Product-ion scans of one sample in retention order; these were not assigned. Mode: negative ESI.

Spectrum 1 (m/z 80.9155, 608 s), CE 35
(80.9156, 999); (80.9640, 7); (81.0446, 6)

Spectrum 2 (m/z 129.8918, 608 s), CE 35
(65.0133, 19); (89.0131, 6); (129.8919, 999)

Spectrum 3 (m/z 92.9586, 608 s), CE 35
(65.0133, 344); (65.9973, 104); (73.0103, 153); (92.9587, 999)

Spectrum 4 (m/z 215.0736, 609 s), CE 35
(65.9570, 103); (66.9649, 215); (94.9796, 106); (112.9219, 63); (142.9150, 533); (144.0082, 83); (147.1001, 75); (149.1155, 141); (188.8792, 664); (215.0736, 999)

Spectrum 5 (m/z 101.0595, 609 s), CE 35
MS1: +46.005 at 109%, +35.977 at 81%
(58.0286, 117); (72.9075, 92); (96.1249, 88); (101.0595, 999)

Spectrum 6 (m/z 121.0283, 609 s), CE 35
(63.0476, 150); (65.0132, 173); (65.9972, 403); (92.9588, 421); (93.0332, 410); (96.0619, 147); (113.0270, 181); (121.0284, 999)

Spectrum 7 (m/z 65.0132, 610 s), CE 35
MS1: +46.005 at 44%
(64.0055, 22); (64.9691, 6); (65.0133, 999)

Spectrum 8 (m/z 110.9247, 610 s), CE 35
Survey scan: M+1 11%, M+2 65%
(68.0129, 10); (87.0605, 6); (110.9249, 999)

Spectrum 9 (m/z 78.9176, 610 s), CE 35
(78.9176, 999)

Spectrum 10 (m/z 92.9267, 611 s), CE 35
(65.0133, 59); (65.9973, 42); (70.0010, 18); (72.8821, 16); (73.0103, 53); (92.9268, 999)

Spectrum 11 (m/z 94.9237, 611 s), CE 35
(76.9688, 999); (94.9238, 62)

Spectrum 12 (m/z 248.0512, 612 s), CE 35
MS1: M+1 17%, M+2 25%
(128.8911, 92); (130.8883, 115); (132.8855, 104); (166.0534, 653); (189.8800, 122); (196.0643, 999); (198.0600, 98); (211.9633, 200); (212.9467, 95); (248.0538, 174)

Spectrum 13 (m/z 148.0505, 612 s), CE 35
(54.0819, 158); (65.0133, 372); (79.0189, 183); (92.0493, 300); (106.0398, 412); (121.0392, 185); (122.1318, 180); (131.9079, 194); (146.0966, 456); (148.0507, 999)

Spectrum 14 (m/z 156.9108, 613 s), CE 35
(61.9871, 999); (80.9156, 24); (93.0527, 63); (130.0400, 43); (156.9110, 396)

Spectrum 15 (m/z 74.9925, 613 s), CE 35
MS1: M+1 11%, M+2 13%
(59.9661, 7); (74.9926, 999)

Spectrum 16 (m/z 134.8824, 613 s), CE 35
(75.0075, 6); (99.9245, 26); (134.8825, 999)

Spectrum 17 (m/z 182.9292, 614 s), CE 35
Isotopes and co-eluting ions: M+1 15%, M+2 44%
(61.9871, 999); (78.9176, 34); (80.9156, 35); (182.9293, 467)

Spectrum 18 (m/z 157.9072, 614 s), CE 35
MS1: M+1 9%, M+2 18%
(61.9871, 999); (157.9073, 695)

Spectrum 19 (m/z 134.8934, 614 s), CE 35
(75.0075, 5); (99.9245, 25); (134.8934, 999)

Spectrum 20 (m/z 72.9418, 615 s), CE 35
(51.8503, 79); (53.6713, 76); (66.2491, 84); (66.3223, 79); (69.1385, 91); (72.9419, 999)

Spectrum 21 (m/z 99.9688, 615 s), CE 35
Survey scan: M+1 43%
(58.0286, 999); (91.0947, 278)

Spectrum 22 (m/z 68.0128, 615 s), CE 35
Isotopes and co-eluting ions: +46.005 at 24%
(50.0024, 297); (54.6667, 15); (63.5902, 14); (65.9973, 32); (68.0130, 999)

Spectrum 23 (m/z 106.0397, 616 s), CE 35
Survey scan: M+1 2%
(59.9953, 15); (64.0180, 113); (65.0133, 161); (79.0289, 10); (106.0398, 999)

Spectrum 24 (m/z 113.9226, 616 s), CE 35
(72.0080, 94); (113.9227, 999)

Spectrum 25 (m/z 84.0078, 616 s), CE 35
(50.3332, 780); (52.7264, 689); (63.6247, 688); (63.6807, 688); (68.3334, 669); (69.1063, 822); (72.3543, 999)

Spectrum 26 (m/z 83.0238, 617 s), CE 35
(50.9751, 5); (56.0005, 7); (66.9578, 6); (83.0238, 999)

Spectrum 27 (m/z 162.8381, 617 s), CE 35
(80.9154, 8); (82.0396, 9); (120.0554, 5); (121.0508, 29); (136.0501, 9); (162.8381, 999)

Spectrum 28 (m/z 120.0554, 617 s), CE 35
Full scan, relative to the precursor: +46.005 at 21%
(61.9871, 88); (65.0133, 26); (67.9162, 26); (69.0563, 28); (79.0289, 79); (79.0494, 27); (120.0556, 999)

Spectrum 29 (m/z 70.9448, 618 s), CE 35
(54.3661, 57); (56.3792, 51); (56.4659, 57); (63.8361, 58); (69.4142, 70); (70.9448, 999)

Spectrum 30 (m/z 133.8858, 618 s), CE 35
(65.0133, 18); (92.0241, 8); (107.0238, 12); (133.8860, 999)

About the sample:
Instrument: Q Exactive
Preparation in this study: Particulate cells on PVDF filters extracted by mechanical and chemical disruption; ZIC-pHILIC column, polarity switching, Q Exactive HF-X Orbitrap, DDA, 60,000 resolution, m/z 60-900.
Study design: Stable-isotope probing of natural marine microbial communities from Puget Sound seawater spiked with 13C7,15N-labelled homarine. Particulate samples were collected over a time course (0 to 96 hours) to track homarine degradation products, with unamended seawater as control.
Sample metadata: treatment: 13C7,15N-labelled homarine; time: 0 hours; setting: Puget Sound seawater, 8 m depth, summer; dose: 90 nM; latitude and longitude as deposited: 48.15 N, 123.01 W; method: HILIC negative mode DDA; material: marine particulate matter on filter
Project: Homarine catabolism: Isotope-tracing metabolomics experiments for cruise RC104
